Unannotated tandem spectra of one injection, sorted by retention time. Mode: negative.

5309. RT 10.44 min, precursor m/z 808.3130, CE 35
154.9642;56.4 218.1714;71.5 327.7222;67.2 333.9276;77.2
338.9316;81.1 788.3385;72.5 798.5846;100.0

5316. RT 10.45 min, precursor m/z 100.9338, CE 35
83.9306;40.4 100.9333;100.0

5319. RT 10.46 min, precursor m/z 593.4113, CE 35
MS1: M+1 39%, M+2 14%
74.9302;29.8 196.9725;36.0 210.9061;37.9 222.9984;40.6
342.9813;51.7 348.9903;41.8 368.9948;56.8 417.2772;39.8
547.4021;100.0 563.9672;35.8 586.1766;41.6

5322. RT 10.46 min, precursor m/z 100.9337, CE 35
55.0475;3.3 67.0680;3.2 84.9307;100.0

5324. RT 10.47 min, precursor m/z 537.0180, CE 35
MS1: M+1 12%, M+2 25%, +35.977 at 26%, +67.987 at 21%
250.9939;6.8 252.9889;6.3 265.8027;6.3 302.9856;19.8
322.9925;11.4 328.9834;7.6 342.9981;7.7 350.9881;8.1
352.9824;100.0 372.9885;89.3 392.9955;48.5 413.0013;24.8
416.9779;7.1 433.0088;10.2 436.9825;9.7 476.9953;7.3
500.2339;6.2 537.0161;12.7

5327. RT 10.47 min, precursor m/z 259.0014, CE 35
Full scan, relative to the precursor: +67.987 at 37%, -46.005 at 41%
92.9957;7.2 154.9922;100.0 157.9466;7.2 170.9866;6.8
174.9982;59.0 178.9929;10.0 190.9922;19.3 192.9890;27.5
204.9758;7.0 218.9866;18.5 219.0063;11.0 230.9862;9.0
238.9926;16.2 258.9990;19.5

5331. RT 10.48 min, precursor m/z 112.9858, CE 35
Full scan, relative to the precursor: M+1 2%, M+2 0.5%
68.9955;100.0 112.9853;3.1

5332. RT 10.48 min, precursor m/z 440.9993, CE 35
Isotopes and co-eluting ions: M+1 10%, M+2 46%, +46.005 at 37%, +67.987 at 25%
240.9890;13.1 257.0019;15.9 264.9895;20.0 266.9852;55.4
268.9831;14.4 272.9950;12.5 312.9893;14.2 314.9858;18.1
316.9825;100.0 336.9884;57.3 340.9832;32.7 352.9812;22.0
356.9955;22.1 360.9883;14.4 380.9773;39.5 400.9832;30.8
420.9884;13.8 440.9977;50.5

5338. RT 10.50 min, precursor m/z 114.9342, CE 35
66.9986;2.1 68.9954;7.5 97.9309;100.0 114.9336;67.3

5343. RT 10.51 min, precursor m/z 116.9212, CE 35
99.9255;100.0 100.9256;5.5

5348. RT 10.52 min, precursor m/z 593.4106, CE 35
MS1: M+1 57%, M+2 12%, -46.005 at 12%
77.9366;36.2 81.9917;33.8 231.1601;30.1 290.7233;34.4
303.1808;50.6 308.1078;33.6 320.9938;67.3 335.0476;37.7
348.9897;37.4 368.9948;41.4 400.9845;42.9 409.0117;40.7
464.0387;34.7 532.9835;38.7 547.4025;100.0

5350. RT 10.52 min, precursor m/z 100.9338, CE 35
83.9304;41.7 100.9331;100.0

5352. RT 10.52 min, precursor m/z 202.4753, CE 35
60.9710;4.1 78.9988;4.0 99.9255;19.1 100.9333;18.3
101.9236;4.0 106.9059;4.1 116.9281;100.0 116.9953;53.1
117.9283;14.3 119.0111;5.5 132.9900;5.4 144.0804;4.1
154.9922;17.9 182.9872;18.2

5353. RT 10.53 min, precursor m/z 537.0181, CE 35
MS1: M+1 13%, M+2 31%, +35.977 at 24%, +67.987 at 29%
129.9086;7.7 258.8405;7.5 264.9033;7.1 302.9856;16.7
322.9911;11.8 352.9820;100.0 353.0212;8.8 372.9884;98.1
384.7448;7.5 388.9821;12.2 392.9946;69.6 413.0011;42.3
433.0069;12.1 436.9793;9.9 456.9901;13.1 476.9969;10.2
497.0024;8.5 537.0175;20.2

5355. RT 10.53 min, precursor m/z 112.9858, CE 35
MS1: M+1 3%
68.9954;100.0 112.9851;3.2

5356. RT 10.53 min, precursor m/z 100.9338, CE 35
57.0343;4.6 75.0174;3.8 83.9306;6.7 84.9307;100.0

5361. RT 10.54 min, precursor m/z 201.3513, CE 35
56.9562;4.0 61.9031;3.2 64.8892;3.1 74.0667;3.2
92.9954;3.4 93.0075;3.3 99.9254;71.8 100.9257;4.8
104.9953;6.7 116.9281;100.0 132.9901;11.2 140.9944;3.7
160.1090;3.3 160.9851;7.7 161.0019;4.3 180.9911;7.8
181.0077;3.8

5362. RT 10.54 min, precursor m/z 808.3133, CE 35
93.0181;34.2 94.9503;32.0 101.9791;44.8 108.1259;40.1
112.1249;52.2 138.1241;52.0 163.1595;68.3 179.9953;62.7
274.9643;71.9 276.0883;69.9 513.8517;72.6 534.7228;84.6
558.0854;71.8 583.9177;75.8 612.2986;72.7 634.1764;87.5
725.1331;72.5 798.5215;100.0

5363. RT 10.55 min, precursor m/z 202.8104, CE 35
56.9978;7.5 60.9973;7.2 67.9165;7.3 89.9779;7.0
100.9332;37.4 116.9953;100.0 117.9284;27.9 119.0110;9.5
132.9901;8.1 152.0235;7.2 154.9922;39.8 176.8485;9.5
182.9870;55.4 191.0407;7.8

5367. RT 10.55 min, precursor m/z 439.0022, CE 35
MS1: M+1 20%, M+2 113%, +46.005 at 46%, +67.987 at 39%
92.9954;29.1 116.9952;22.6 170.9865;28.3 216.9886;28.7
228.9887;37.4 266.9856;76.7 290.9861;29.3 294.9801;56.7
314.9861;64.6 318.9992;25.1 328.9828;24.5 334.9926;23.2
338.9858;73.4 358.9922;67.1 378.9786;100.0 379.0019;31.0
398.9849;39.2 418.9919;32.7

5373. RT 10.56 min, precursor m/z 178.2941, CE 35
56.9362;13.3 68.9956;19.3 79.0745;13.2 91.0190;14.6
92.9787;16.9 92.9954;100.0 93.9985;18.9 103.0183;15.8
108.9904;19.6 111.0049;20.0 128.0246;13.4 158.9873;29.9

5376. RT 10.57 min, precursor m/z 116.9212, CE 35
99.9254;100.0 100.9255;5.0

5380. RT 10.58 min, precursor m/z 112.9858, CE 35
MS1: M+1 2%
68.9954;100.0 112.9852;2.9

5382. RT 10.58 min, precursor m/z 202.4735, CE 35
61.8974;3.6 91.0485;3.6 92.9952;5.5 99.0050;4.4
99.9254;24.0 100.9257;5.8 100.9333;22.6 108.9905;4.2
114.9928;3.9 116.9281;100.0 116.9952;45.8 117.9282;12.5
119.0110;5.2 154.9922;18.3 182.9869;31.3

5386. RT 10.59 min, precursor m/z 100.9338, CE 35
83.9306;45.1 100.9333;100.0

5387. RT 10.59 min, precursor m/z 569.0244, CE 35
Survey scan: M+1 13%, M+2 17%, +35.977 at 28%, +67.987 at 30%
79.0839;7.8 82.8753;10.6 213.7724;9.5 334.9921;14.3
364.9818;100.0 378.9815;10.9 384.9885;56.8 404.9945;38.4
425.0010;32.5 428.9765;15.4 445.0060;10.2 509.0040;9.1

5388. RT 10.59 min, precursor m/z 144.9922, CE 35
83.9306;3.2 99.9256;10.7 100.9333;100.0 116.9282;3.4

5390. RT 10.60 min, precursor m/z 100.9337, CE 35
57.0343;4.0 66.9569;3.2 70.0581;3.7 83.9306;4.4
84.9307;100.0

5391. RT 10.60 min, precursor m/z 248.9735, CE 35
164.9961;2.8 178.2882;0.9 178.2972;1.0 180.9914;1.0
182.9866;0.9 185.0027;1.7 188.9806;0.7 188.9967;1.8
205.0081;0.6 208.9855;2.0 209.0025;2.3 221.0331;0.6
228.9893;7.5 229.0093;1.6 231.0063;0.5 248.9726;100.0

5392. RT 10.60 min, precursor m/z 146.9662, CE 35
61.9880;100.0 68.9954;10.2 78.9986;2.7 84.9383;10.2
85.9288;2.8 99.9255;2.8 100.9332;26.1 101.9238;9.5
101.9334;3.4 102.9316;83.0 102.9375;19.6 118.9264;3.3
126.9997;2.0 128.9281;2.3

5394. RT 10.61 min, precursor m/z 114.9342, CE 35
66.9985;2.0 68.9953;6.9 97.9309;100.0 114.9335;87.5

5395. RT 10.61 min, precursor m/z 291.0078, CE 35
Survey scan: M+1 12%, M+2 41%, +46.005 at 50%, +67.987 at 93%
108.9901;10.2 116.9952;36.6 154.9924;10.4 166.9918;61.9
186.9982;100.0 202.9917;9.4 204.9886;20.9 207.0043;36.0
210.9814;9.5 222.9980;10.9 230.9878;24.7 246.9997;6.8
250.9930;16.6 261.7440;6.8 270.9810;32.2 270.9997;18.6
281.9012;7.1 291.0045;15.4

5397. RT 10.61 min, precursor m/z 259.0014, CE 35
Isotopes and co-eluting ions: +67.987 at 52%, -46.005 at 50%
92.9952;12.5 140.9951;10.1 148.0823;6.9 152.9952;8.6
154.9920;100.0 161.0010;6.9 170.9872;9.1 174.9982;59.4
190.9922;22.4 192.9888;22.4 195.0043;12.7 199.0001;7.8
218.9863;17.6 230.9860;11.2 238.9936;19.5 239.0135;8.7
258.9994;13.4

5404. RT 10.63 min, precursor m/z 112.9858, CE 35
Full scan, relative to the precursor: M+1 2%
68.9954;100.0 112.9852;3.2

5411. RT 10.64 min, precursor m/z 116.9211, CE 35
99.9254;100.0 100.9255;6.3

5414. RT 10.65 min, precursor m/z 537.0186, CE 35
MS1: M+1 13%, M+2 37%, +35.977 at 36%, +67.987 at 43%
81.9755;6.6 200.0085;7.2 257.9804;7.8 276.9886;7.2
300.9917;9.0 302.9861;14.6 316.9829;10.4 322.9920;15.4
352.9821;100.0 372.9882;88.7 381.1125;6.6 392.9941;44.1
412.9999;26.9 416.9767;7.9 417.2204;8.6 476.9966;6.8
496.5542;6.5 537.0159;19.9

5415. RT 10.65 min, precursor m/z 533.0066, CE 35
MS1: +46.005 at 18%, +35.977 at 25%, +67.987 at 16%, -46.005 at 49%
264.9900;25.1 290.9866;25.6 302.9857;72.9 308.9952;31.8
322.9920;32.6 329.0012;38.8 338.9855;28.7 340.9825;62.9
349.0075;68.9 368.9771;100.0 369.0142;39.8 388.9837;76.4
389.0197;28.1 408.9898;51.6 412.9835;28.5 428.9944;28.7
472.9861;30.5 533.0065;48.2

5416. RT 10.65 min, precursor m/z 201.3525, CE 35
92.9955;3.7 99.9255;62.9 100.9256;5.3 104.9956;7.0
116.9282;100.0 116.9950;3.8 132.9903;10.8 140.9955;3.2
160.9852;8.4 180.9906;9.6 181.0093;3.4 187.9797;3.3
189.9539;3.4

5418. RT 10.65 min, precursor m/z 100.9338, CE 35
83.9305;40.0 100.9333;100.0

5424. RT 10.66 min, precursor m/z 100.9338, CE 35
52.9762;4.0 83.9306;8.3 84.9306;100.0

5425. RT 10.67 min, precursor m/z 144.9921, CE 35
83.9306;3.6 99.9256;11.5 100.9333;100.0 116.9282;3.6

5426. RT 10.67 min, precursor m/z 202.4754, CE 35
63.0448;4.5 66.9986;4.9 99.0046;4.2 99.9253;20.7
100.9254;10.7 100.9331;17.2 116.9280;100.0 116.9952;57.5
117.9281;15.3 119.0108;6.8 154.9920;22.1 161.9961;5.0
182.9870;34.1

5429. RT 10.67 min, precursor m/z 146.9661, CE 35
61.9880;100.0 68.9954;7.5 78.9986;2.8 84.9384;9.5
85.9290;2.3 99.0048;2.4 100.9333;22.9 101.9238;8.3
101.9299;2.1 101.9335;3.9 102.9317;81.8 102.9376;16.9
118.9263;2.6

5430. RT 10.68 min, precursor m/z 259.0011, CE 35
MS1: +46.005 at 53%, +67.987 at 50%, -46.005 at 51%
68.9954;15.2 111.9804;8.6 140.9945;7.4 142.9922;10.1
143.0036;7.8 154.9920;100.0 174.9981;81.2 178.9921;8.5
190.9920;21.4 192.9888;26.4 195.0052;11.7 198.9996;11.8
203.1984;7.6 210.9984;8.5 218.9864;20.6 230.9861;12.7
238.9927;19.9 258.9997;23.1

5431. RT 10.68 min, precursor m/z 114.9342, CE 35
68.9953;8.4 71.0135;2.4 97.9308;100.0 114.9335;75.8

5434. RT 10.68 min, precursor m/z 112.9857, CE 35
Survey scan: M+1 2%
68.9953;100.0 112.9851;3.1

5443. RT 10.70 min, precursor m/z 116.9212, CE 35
99.9254;100.0 100.9256;6.5

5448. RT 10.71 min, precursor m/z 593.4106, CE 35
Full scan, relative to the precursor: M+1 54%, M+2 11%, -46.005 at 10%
227.7825;29.7 261.7802;34.4 266.9858;35.4 277.9236;36.3
278.9837;32.2 303.1800;35.7 314.9857;44.5 321.1912;43.0
348.9888;44.5 368.9965;53.1 371.8748;31.4 376.9799;34.0
389.0038;41.5 409.0102;36.8 481.1835;37.5 492.9930;38.0
547.4033;100.0 591.3242;32.8

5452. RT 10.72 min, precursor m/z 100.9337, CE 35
83.9305;41.5 100.9332;100.0

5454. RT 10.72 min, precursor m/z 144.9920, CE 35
83.9305;3.4 99.9255;11.4 100.9332;100.0 116.9281;3.8

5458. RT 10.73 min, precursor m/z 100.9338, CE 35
70.9556;3.7 83.9307;5.3 84.9307;100.0 85.1175;3.9
91.9534;3.7

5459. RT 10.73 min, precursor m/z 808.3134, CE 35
119.9772;69.4 158.1822;75.1 282.0971;79.3 307.8521;75.1
310.8136;76.3 342.9971;82.9 595.0181;87.5 645.7405;100.0

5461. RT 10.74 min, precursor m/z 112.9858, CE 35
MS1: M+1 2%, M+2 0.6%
68.9954;100.0 112.9851;3.2

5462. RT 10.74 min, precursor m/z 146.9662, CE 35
61.9880;100.0 68.9954;5.8 84.9384;7.7 85.9288;2.5
99.9255;2.3 100.9333;20.0 101.9239;8.0 101.9334;4.3
102.9317;66.8 102.9376;15.5 118.9267;2.1

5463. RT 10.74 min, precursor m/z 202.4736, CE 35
52.9413;3.7 56.9856;3.9 91.0363;4.9 98.9314;5.0
99.9254;17.8 100.9256;7.3 100.9332;22.0 108.9904;6.0
116.9281;100.0 116.9954;61.7 117.9284;15.4 132.9902;6.4
139.0803;4.0 147.1452;4.5 154.9921;22.7 182.9871;34.5
183.8637;4.4 187.0720;4.5

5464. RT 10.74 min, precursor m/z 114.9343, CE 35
68.9954;8.4 71.0135;3.6 83.0261;2.0 97.9309;100.0
114.9336;87.1

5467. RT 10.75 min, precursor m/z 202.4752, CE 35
55.0291;4.1 58.0067;3.7 61.9877;4.2 92.9954;3.7
99.9253;16.9 100.9255;9.0 100.9332;14.7 114.8373;4.0
116.9280;100.0 116.9952;53.6 117.9280;16.9 133.0471;3.9
154.9920;15.4 182.9868;25.3

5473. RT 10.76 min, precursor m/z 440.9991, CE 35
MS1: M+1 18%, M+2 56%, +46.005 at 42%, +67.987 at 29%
266.9852;43.1 268.9832;18.7 272.9962;12.1 292.9842;18.1
296.9782;13.1 314.9851;27.6 316.9825;100.0 336.9886;43.0
340.9828;23.1 341.0032;11.8 352.9827;29.7 354.9790;13.6
356.9960;19.7 360.9899;16.7 380.9774;51.2 400.9825;34.8
420.9908;32.2 440.9977;58.3

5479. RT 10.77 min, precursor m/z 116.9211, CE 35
99.9253;100.0 100.9254;5.9

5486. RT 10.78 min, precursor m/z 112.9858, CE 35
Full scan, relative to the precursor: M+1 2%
68.9954;100.0 112.9852;3.0

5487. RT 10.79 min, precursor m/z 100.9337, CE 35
83.9306;40.5 100.9333;100.0

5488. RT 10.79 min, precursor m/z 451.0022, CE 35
240.9894;34.2 248.9968;19.7 254.9866;23.0 267.0042;36.1
278.9859;54.0 287.0099;31.5 306.9807;91.9 307.0165;23.4
314.9872;25.6 326.9868;56.6 330.9804;22.3 340.9817;42.3
346.9925;60.4 350.9863;51.5 370.9919;36.3 390.9797;100.0
410.9855;56.6 451.0061;23.3

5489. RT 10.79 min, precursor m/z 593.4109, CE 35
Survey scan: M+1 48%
158.9480;18.0 295.0023;24.5 296.9976;19.3 321.1912;24.7
328.9835;19.4 348.9911;33.0 403.0030;24.3 409.0103;21.2
448.9852;27.6 472.9896;19.6 547.4040;100.0

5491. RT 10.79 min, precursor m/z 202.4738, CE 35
68.9955;4.0 99.9254;25.7 100.9255;10.3 100.9332;21.2
116.1430;3.9 116.9281;100.0 116.9953;54.4 117.9284;11.5
119.0110;4.5 125.1300;4.1 154.9921;13.0 182.9868;19.0

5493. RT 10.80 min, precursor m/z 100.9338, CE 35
81.8992;3.7 83.9306;4.1 84.9307;100.0

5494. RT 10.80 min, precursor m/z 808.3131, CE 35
97.8577;43.5 115.0888;53.2 136.1210;60.1 171.0297;63.3
175.1886;74.7 188.9185;71.0 211.0803;66.0 386.6756;80.6
411.2262;88.5 438.6942;81.2 449.4078;75.1 503.9789;90.6
557.0167;83.4 573.3584;76.8 618.3375;100.0 624.0453;84.5
639.9078;83.5

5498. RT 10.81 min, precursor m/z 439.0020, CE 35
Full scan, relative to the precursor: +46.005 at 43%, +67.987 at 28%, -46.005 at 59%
182.9870;27.1 216.9886;29.6 222.9995;25.3 228.9892;43.2
248.9955;25.2 266.9857;81.0 294.9803;48.4 314.9870;59.6
318.9811;25.9 328.9823;37.8 334.9935;35.5 338.9869;64.0
354.9792;37.5 358.9922;55.0 378.9795;100.0 398.9856;50.0
418.9948;30.9 439.0020;34.1

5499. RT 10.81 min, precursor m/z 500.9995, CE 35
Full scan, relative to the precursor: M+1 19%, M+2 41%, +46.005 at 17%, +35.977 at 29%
204.9890;24.0 240.9894;30.2 276.9881;25.6 290.9854;70.5
296.9953;74.6 310.9918;30.7 317.0016;36.0 328.9827;46.8
337.0083;42.4 356.9770;100.0 357.0139;30.8 376.9836;87.3
380.9759;22.6 396.9891;55.9 400.9819;39.5 420.9882;25.6
460.9867;26.5 501.0026;32.1

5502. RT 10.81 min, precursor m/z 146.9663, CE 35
61.9879;100.0 68.9954;7.8 78.9985;2.4 84.9383;8.2
99.9254;2.9 100.9332;25.4 101.9237;7.8 101.9333;3.7
102.9315;75.8 102.9375;16.5 118.9264;3.2

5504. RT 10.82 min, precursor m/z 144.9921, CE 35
83.9305;3.4 99.9254;11.4 100.9331;100.0 116.9280;3.6

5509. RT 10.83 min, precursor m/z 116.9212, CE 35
99.9254;100.0 100.9255;6.4

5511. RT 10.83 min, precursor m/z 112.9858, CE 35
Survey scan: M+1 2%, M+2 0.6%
68.9954;100.0 112.9852;3.1

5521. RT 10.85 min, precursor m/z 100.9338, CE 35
83.9304;42.3 100.9331;100.0

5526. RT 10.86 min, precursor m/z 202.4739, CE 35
99.9254;23.2 100.9256;8.4 100.9331;21.7 110.8590;4.0
116.9280;100.0 116.9952;43.4 117.9283;12.7 119.0110;4.5
154.9919;12.8 167.8953;3.8 182.9871;21.1

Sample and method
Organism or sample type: Homo sapiens
Mass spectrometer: Thermo Orbitrap Fusion Lumos Tribrid
Preparation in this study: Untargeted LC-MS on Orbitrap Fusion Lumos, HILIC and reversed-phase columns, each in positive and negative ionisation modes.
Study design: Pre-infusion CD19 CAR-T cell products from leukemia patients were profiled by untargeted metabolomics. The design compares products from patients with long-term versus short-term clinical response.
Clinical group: leukemia
Method: reversed-phase negative mode
Material: pre-infusion CD19 CAR-T cells
This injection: sample source: CAR-T cells
Study: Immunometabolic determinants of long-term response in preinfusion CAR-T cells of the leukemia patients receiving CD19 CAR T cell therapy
